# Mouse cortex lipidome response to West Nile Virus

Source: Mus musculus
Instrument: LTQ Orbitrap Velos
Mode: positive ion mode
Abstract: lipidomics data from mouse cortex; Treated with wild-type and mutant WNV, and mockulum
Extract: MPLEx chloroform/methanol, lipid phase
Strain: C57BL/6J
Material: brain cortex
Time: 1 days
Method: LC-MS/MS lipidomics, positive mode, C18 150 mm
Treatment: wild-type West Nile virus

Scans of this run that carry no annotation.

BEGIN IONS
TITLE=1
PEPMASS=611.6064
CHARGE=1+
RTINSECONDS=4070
594.543 27
593.818 100
583.775 36
575.761 44
569.587 17
568.684 25
560.457 27
555.804 31
553.466 41
551.398 17
542.602 35
538.362 23
530.516 20
503.550 68
496.275 16
443.485 62
438.191 23
429.138 20
357.069 40
356.420 44
355.304 39
337.316 27
301.239 15
295.146 23
284.275 22
277.152 32
230.131 19
205.875 20
END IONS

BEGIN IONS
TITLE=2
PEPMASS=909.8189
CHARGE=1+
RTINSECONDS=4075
892.164 74
890.885 100
867.138 88
853.887 24
849.050 51
848.034 76
827.732 45
810.338 27
799.960 35
785.948 62
784.483 84
781.566 50
775.533 49
772.964 35
741.471 32
673.151 28
665.636 37
656.625 32
651.875 26
649.496 47
640.519 32
627.275 45
605.392 40
513.605 86
504.464 25
423.909 42
311.315 25
268.194 55
END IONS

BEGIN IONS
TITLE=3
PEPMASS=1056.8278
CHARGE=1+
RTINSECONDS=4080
1047.515 33
1039.913 19
1039.077 95
1038.265 30
1029.917 16
1020.664 15
997.812 92
996.831 35
971.888 23
969.037 28
956.991 15
921.982 31
873.744 22
871.255 33
852.896 21
792.550 100
787.761 15
774.557 27
752.723 16
651.742 37
649.600 15
522.460 28
504.393 33
495.349 15
493.379 15
442.331 16
429.336 28
428.357 24
END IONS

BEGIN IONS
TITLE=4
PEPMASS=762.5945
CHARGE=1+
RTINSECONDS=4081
744.854 3
743.926 2
719.599 3
621.501 4
577.567 3
185.064 7
183.994 100
END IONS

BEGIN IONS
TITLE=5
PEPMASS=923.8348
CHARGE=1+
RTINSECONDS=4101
914.654 14
906.989 28
905.966 100
905.119 60
896.876 19
894.213 22
867.812 12
866.594 13
864.744 61
862.111 19
853.024 15
849.262 13
843.391 9
835.991 24
826.751 14
815.797 10
779.332 15
748.728 13
716.872 18
666.446 14
650.509 25
644.285 18
639.475 16
627.711 12
598.336 17
535.517 12
319.032 13
295.252 10
END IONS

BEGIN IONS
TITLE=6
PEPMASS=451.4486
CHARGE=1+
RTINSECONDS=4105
433.458 2
397.406 100
379.358 4
377.377 16
359.411 5
END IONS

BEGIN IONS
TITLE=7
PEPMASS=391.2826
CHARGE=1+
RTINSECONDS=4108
373.441 16
364.334 3
350.019 2
349.362 4
279.186 100
261.082 30
221.111 3
216.172 2
166.995 16
149.000 89
137.127 3
113.093 30
71.091 8
END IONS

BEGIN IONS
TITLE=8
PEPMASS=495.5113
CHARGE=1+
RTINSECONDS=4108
477.383 13
475.466 22
440.374 16
439.219 100
425.466 37
411.507 44
397.468 45
383.340 50
363.379 13
355.278 47
341.339 54
327.319 49
313.260 56
299.325 44
293.358 14
285.213 42
271.195 51
261.266 16
257.248 27
251.216 15
243.240 22
237.256 21
229.244 27
215.137 21
191.118 14
187.152 13
177.141 14
149.142 13
END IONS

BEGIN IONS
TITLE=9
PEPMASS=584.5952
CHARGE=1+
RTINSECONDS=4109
567.450 74
566.357 100
550.307 13
549.290 11
542.540 17
540.230 7
538.563 20
528.447 9
524.486 39
508.202 16
496.562 19
475.507 11
463.142 29
455.401 21
447.534 12
425.375 18
424.226 7
412.228 16
410.207 8
384.421 14
383.158 9
371.165 18
350.386 11
309.200 15
286.279 6
219.975 12
162.883 10
132.943 6
END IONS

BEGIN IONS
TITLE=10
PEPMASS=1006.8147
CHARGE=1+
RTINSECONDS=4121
996.606 17
989.787 24
988.883 100
979.006 35
970.882 18
969.815 18
963.595 34
855.606 19
849.575 21
810.676 25
799.812 16
768.837 62
767.737 28
756.506 19
750.715 35
733.557 28
723.581 20
652.564 21
635.664 21
627.691 63
599.600 18
587.650 19
575.617 19
560.608 20
550.365 16
523.274 32
496.403 30
478.454 51
END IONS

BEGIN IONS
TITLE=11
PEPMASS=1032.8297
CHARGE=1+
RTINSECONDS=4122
1014.956 28
1013.985 28
1002.136 15
988.190 11
975.418 17
973.947 19
972.883 81
971.783 32
897.859 14
847.893 16
776.735 14
768.586 26
765.532 10
683.649 14
653.590 29
652.664 11
631.495 41
627.705 15
625.638 11
624.581 20
615.667 24
614.662 56
613.602 100
612.555 29
603.715 11
504.413 10
265.193 28
264.182 65
END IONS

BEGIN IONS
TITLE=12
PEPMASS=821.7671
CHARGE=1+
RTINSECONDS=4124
785.692 44
565.412 18
555.506 18
479.698 18
433.458 18
396.343 17
371.344 21
313.037 19
255.057 18
250.040 17
249.856 22
202.945 18
192.844 15
184.073 100
154.913 16
109.103 17
END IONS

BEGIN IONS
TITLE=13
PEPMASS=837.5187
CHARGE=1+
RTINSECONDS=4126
821.389 28
791.622 15
779.657 2
761.573 17
740.544 3
653.645 13
652.560 3
464.468 100
463.485 28
446.529 41
445.517 10
362.446 2
341.010 2
339.921 12
END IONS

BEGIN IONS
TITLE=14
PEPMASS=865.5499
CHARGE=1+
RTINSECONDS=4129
848.026 100
846.943 14
838.693 29
838.083 14
809.957 14
805.811 31
803.266 38
793.899 24
792.712 56
783.725 21
780.697 19
775.864 21
768.563 36
724.634 47
695.583 20
680.935 14
668.672 16
640.762 10
613.455 21
580.601 24
568.169 17
567.302 12
555.372 12
487.578 14
426.339 28
347.251 15
342.720 11
314.177 30
END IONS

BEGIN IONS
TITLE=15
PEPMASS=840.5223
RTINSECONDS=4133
831.598 13
823.461 90
822.367 18
798.217 27
793.728 24
792.805 11
782.655 48
780.062 12
763.740 22
758.575 15
753.623 20
742.900 10
677.780 14
657.399 13
656.525 19
655.655 100
655.019 22
640.193 28
556.508 14
465.540 46
463.745 33
447.501 22
341.939 20
341.014 22
333.379 12
239.224 11
223.105 13
207.915 12
END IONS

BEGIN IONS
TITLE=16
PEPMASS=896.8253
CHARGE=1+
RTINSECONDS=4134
880.983 16
879.908 48
878.970 100
878.258 43
861.661 10
855.920 14
838.927 35
837.732 73
835.834 15
823.006 15
822.001 10
819.750 14
814.546 11
811.612 22
809.423 37
798.553 10
768.797 16
719.384 23
713.510 37
711.450 59
689.685 27
586.981 30
582.367 13
571.070 15
563.381 16
415.085 13
371.404 24
346.244 12
END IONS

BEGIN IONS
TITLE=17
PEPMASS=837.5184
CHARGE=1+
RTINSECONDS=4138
820.520 21
463.489 100
445.509 51
340.029 12
333.405 2
END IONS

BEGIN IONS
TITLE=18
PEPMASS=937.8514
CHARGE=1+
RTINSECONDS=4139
933.814 13
921.001 25
920.020 92
919.294 100
914.127 19
910.088 22
909.294 75
905.045 16
879.931 16
854.804 15
852.849 16
850.173 27
826.641 15
823.679 13
821.745 17
804.098 21
757.687 16
697.422 13
693.745 30
685.472 26
673.767 33
673.029 19
655.549 38
654.695 25
632.457 20
479.559 19
432.070 18
312.017 24
END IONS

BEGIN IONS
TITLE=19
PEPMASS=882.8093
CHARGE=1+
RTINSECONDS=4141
876.008 26
874.657 5
873.995 12
872.252 30
865.542 26
864.582 100
857.005 32
846.795 6
844.058 12
839.687 11
838.146 8
802.257 11
795.516 28
787.219 13
760.282 19
743.504 11
728.840 25
713.519 11
640.745 9
601.611 7
578.404 23
412.269 7
300.137 7
278.933 13
276.959 20
END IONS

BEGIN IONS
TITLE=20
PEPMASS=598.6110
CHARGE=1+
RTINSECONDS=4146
598.606 100
579.596 12
541.496 4
540.320 6
511.105 3
496.216 3
473.308 7
436.403 1
415.195 6
321.257 3
316.271 3
313.275 5
311.224 19
297.341 4
177.039 3
174.951 2
END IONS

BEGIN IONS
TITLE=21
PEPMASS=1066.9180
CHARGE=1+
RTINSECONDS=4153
1049.243 100
1048.451 16
1031.598 11
1026.201 5
1007.528 17
1006.447 11
1005.145 28
1003.993 20
979.107 8
964.983 9
936.846 6
926.100 5
881.388 5
871.298 6
863.721 10
845.544 6
839.663 6
828.697 5
807.910 7
806.579 5
794.672 7
789.201 6
680.957 5
640.734 9
615.714 6
565.553 9
507.599 11
451.435 8
END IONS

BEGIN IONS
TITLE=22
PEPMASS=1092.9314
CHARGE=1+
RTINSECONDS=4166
1076.238 11
1075.190 100
1057.061 38
1049.886 17
1046.881 21
1035.684 11
1032.883 42
1005.309 26
981.010 12
951.851 11
950.882 36
917.878 12
898.717 12
759.043 15
749.716 29
707.711 23
693.720 12
692.910 16
637.620 11
627.705 13
595.407 15
551.617 11
521.357 13
493.732 17
423.431 15
411.238 15
395.358 19
297.333 15
END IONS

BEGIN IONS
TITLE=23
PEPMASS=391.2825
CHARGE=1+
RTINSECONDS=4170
374.207 16
373.354 50
347.303 6
345.164 5
337.230 7
335.400 4
333.353 4
295.097 8
279.197 90
265.306 2
261.874 6
261.230 61
239.170 5
195.119 5
176.935 6
167.073 14
149.051 100
132.093 6
END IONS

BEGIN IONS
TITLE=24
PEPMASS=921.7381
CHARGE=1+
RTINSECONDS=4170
913.031 7
904.817 65
904.063 24
902.915 6
894.369 7
886.990 10
879.607 5
874.026 8
861.720 16
845.947 5
836.640 5
650.615 18
649.560 7
622.705 11
621.676 10
600.630 8
599.647 7
576.544 100
575.575 63
536.436 7
522.568 7
521.597 8
509.277 7
507.615 10
479.523 25
451.409 6
314.193 5
311.255 6
END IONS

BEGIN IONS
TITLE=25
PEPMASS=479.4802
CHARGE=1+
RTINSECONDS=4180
426.429 5
425.427 100
407.484 5
405.425 17
389.440 3
387.465 4
END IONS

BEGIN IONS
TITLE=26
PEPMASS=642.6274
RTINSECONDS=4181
625.529 90
603.966 4
559.482 100
558.481 16
534.771 5
503.536 10
440.515 4
340.091 5
216.024 4
213.885 4
207.076 16
206.072 46
170.096 16
129.969 5
109.100 6
END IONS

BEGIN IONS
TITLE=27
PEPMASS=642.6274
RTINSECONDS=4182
627.489 3
626.597 69
625.616 100
624.606 19
583.471 3
573.184 5
560.517 47
559.496 43
558.617 10
557.378 5
551.527 4
511.435 3
503.774 3
502.526 5
495.569 6
481.583 55
479.435 7
467.573 6
438.538 5
436.773 3
208.185 8
207.085 4
206.076 6
201.115 4
200.211 8
199.155 9
171.102 4
170.115 6
END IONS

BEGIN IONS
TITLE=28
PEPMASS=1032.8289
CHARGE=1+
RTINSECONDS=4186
1016.055 4
1015.050 9
1014.153 4
999.952 8
997.953 4
997.003 5
996.310 5
988.003 4
984.048 2
972.917 8
899.704 4
775.630 3
768.701 7
710.625 4
682.548 4
652.512 3
651.503 3
632.705 25
627.546 2
616.768 17
615.579 8
614.643 100
604.592 8
602.741 2
588.790 4
586.672 30
362.039 3
264.231 88
END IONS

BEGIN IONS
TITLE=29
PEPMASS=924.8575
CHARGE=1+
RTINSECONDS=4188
908.067 4
906.995 11
906.138 3
898.000 3
878.964 5
865.431 2
864.535 3
852.190 2
842.810 4
809.733 3
782.880 2
739.687 2
671.613 3
669.603 40
645.532 15
643.535 4
623.436 3
621.615 100
614.440 2
602.599 2
597.638 14
563.799 3
559.595 3
END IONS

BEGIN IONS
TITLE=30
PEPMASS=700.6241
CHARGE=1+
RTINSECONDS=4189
604.432 61
486.290 61
472.683 67
463.044 58
313.272 79
251.756 59
145.866 61
111.117 65
100.971 73
97.101 89
95.085 100
END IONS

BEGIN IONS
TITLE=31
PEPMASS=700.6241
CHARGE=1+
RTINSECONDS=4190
696.114 4
684.615 4
683.630 100
682.816 26
657.570 2
643.979 6
641.618 2
640.957 4
627.411 3
626.177 2
583.577 4
560.671 2
557.612 2
551.658 3
546.733 3
531.185 2
470.006 3
467.178 2
427.352 6
417.236 3
392.389 3
356.945 3
311.223 3
233.106 2
END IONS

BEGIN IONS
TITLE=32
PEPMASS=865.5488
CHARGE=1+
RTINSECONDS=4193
848.399 13
847.028 3
491.538 100
473.535 49
389.415 3
339.963 12
END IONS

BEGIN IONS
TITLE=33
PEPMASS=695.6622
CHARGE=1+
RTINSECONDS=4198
679.510 44
678.614 100
677.557 90
664.506 8
659.391 9
653.568 12
650.552 42
647.478 10
639.389 34
637.566 19
636.438 8
635.512 8
628.258 11
625.693 11
607.488 10
597.685 12
554.727 12
551.173 13
509.548 8
460.431 8
443.146 8
439.379 10
437.538 10
417.451 12
403.423 8
325.354 9
311.227 22
273.091 9
END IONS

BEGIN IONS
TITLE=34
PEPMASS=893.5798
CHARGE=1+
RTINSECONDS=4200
884.265 12
880.641 12
877.262 41
876.199 78
874.953 52
869.346 22
867.477 35
857.819 13
856.572 22
839.017 26
833.504 100
811.579 17
748.787 54
724.545 28
683.793 13
664.558 17
655.755 26
645.382 18
641.276 30
636.278 11
557.704 14
542.691 11
481.571 16
480.576 18
450.346 26
444.464 19
426.341 23
357.435 26
END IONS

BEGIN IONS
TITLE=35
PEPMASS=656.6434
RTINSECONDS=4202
648.542 23
639.638 67
638.884 22
596.673 9
582.536 15
569.573 11
485.200 19
481.586 34
480.525 22
467.526 30
466.695 39
453.493 77
452.421 100
451.440 46
439.332 51
424.520 19
411.315 12
372.392 31
371.422 17
347.238 17
292.273 12
287.103 10
269.286 12
255.319 16
242.172 22
241.154 65
228.203 9
225.088 9
END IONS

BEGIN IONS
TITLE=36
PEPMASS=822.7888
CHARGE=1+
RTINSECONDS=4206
591.160 47
577.499 80
551.487 88
550.481 100
548.469 79
522.463 54
503.589 52
486.354 45
475.083 49
331.683 62
308.305 43
251.796 42
236.218 47
227.935 46
197.181 50
184.073 73
95.085 46
END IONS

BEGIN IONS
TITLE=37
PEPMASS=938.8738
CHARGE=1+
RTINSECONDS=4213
921.960 72
920.879 100
879.707 18
855.974 17
834.201 28
805.405 30
791.795 34
763.694 18
749.852 26
735.900 28
735.182 17
721.760 18
709.769 23
684.747 41
683.283 21
682.397 26
658.555 26
652.897 19
631.622 49
617.489 21
563.649 19
507.558 51
483.579 29
479.538 32
469.342 46
451.468 17
385.307 28
283.205 23
END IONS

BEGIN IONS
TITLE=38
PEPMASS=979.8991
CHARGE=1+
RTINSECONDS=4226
962.177 4
961.231 4
951.644 5
941.866 4
697.673 7
696.687 5
695.510 38
694.650 82
693.561 22
676.449 4
675.577 26
674.629 58
673.617 20
672.563 4
652.604 5
651.614 41
650.578 100
649.583 44
647.584 9
628.745 6
END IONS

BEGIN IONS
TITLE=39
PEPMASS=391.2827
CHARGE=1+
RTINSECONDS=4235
373.427 7
355.214 4
349.267 2
345.960 2
279.097 100
261.104 26
167.093 17
148.986 98
END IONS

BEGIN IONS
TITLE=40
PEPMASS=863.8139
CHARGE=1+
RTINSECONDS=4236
849.529 87
848.335 91
845.881 79
828.305 40
819.512 100
816.278 39
803.579 21
799.648 57
776.409 59
706.125 62
678.727 45
631.779 32
597.572 47
564.546 49
543.727 69
525.533 54
523.681 44
508.271 49
421.433 69
400.087 21
387.360 70
235.130 61
END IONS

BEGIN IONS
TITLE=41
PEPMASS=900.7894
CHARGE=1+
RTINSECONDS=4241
883.850 100
882.903 12
865.909 7
627.573 13
626.562 12
625.606 3
601.581 13
600.566 11
599.625 4
580.335 2
579.570 85
578.580 87
577.591 27
553.539 2
552.625 3
313.252 3
288.168 4
287.192 5
269.298 2
END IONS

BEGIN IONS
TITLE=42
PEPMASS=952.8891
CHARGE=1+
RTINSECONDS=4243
935.981 9
935.078 10
934.019 4
892.772 2
867.643 2
763.801 2
697.627 3
673.644 2
669.559 70
652.756 2
650.387 3
649.546 100
625.691 9
591.073 3
535.511 2
483.491 2
END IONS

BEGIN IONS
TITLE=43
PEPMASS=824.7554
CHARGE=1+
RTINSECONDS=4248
808.837 8
807.920 29
807.207 13
795.300 3
793.554 5
765.015 9
747.113 3
694.633 3
689.867 3
683.770 3
662.494 3
659.030 3
644.660 9
641.577 3
633.682 2
607.534 3
579.585 13
578.719 36
564.826 4
553.594 80
552.539 85
551.493 100
550.499 77
549.536 24
525.510 22
524.575 43
523.369 13
443.496 4
END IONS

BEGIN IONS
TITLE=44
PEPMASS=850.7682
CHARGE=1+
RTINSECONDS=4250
850.780 100
835.448 1
833.844 5
805.808 1
792.904 1
785.054 1
725.353 1
677.514 1
653.951 1
648.560 1
604.318 2
597.582 1
579.658 6
578.656 3
577.605 16
576.756 7
575.516 2
567.559 1
553.475 3
552.510 3
551.620 5
550.623 6
549.540 1
521.608 1
512.421 1
493.402 2
479.371 1
467.530 1
END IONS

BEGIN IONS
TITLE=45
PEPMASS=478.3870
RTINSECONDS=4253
474.271 11
462.704 26
461.353 42
460.658 48
459.849 14
436.194 9
433.369 16
425.485 100
422.343 7
421.323 17
420.461 15
419.484 19
414.293 8
406.493 21
405.375 21
404.311 14
391.315 25
389.398 7
380.415 8
367.260 7
346.667 8
307.236 8
306.163 8
296.170 8
283.137 8
279.058 6
277.167 7
265.329 20
END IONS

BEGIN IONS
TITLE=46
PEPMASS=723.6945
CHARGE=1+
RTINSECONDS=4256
707.522 28
706.702 78
705.773 21
695.638 8
681.592 100
679.530 17
669.855 21
666.618 20
665.430 11
664.651 10
663.477 11
626.707 12
623.386 19
601.703 15
600.577 32
591.615 11
583.691 10
492.385 15
481.535 11
471.120 8
468.434 14
467.275 9
424.267 12
410.470 8
390.207 8
386.437 14
364.277 56
363.282 10
END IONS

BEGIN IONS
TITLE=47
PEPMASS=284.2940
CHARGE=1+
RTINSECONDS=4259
267.193 15
266.218 100
265.264 4
249.240 10
248.248 45
228.266 2
213.078 3
192.240 4
185.141 5
183.236 2
182.190 2
178.195 2
164.108 3
154.098 2
152.109 3
136.136 3
128.123 2
114.098 2
109.129 3
END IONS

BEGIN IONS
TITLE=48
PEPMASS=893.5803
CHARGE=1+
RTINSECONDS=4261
877.197 3
876.380 25
874.876 3
856.971 5
855.977 4
811.819 3
810.891 2
805.643 6
779.547 3
753.809 2
655.483 3
621.708 3
588.733 2
536.918 4
520.300 2
519.672 100
518.961 8
502.599 2
501.504 78
389.290 3
340.027 11
325.404 2
END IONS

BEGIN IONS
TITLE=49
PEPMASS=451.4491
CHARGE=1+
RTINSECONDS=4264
434.287 6
433.355 7
415.495 2
398.426 3
397.426 100
392.363 3
379.458 4
378.825 2
377.426 16
361.409 6
359.436 4
283.269 2
279.257 2
265.236 3
209.181 3
END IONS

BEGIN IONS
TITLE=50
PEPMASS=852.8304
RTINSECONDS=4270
839.955 32
835.678 32
834.965 22
833.880 15
823.768 32
822.047 21
820.492 15
816.914 39
816.006 11
807.362 26
796.720 31
793.873 36
780.985 14
779.665 20
753.843 13
744.922 17
714.890 11
713.988 18
599.406 16
597.585 79
578.658 12
573.547 100
571.555 56
567.172 12
559.646 15
555.602 16
536.280 20
456.277 16
END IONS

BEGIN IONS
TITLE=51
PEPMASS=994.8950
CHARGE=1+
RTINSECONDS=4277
978.032 32
977.078 46
861.936 30
847.889 19
833.834 38
819.846 20
805.925 44
791.794 21
777.868 20
763.884 22
749.834 18
735.828 40
721.717 31
623.736 20
609.637 35
595.687 17
581.515 78
567.618 26
553.565 71
535.654 20
507.549 24
493.572 39
479.545 100
465.551 48
451.480 77
423.437 28
395.330 18
325.338 19
END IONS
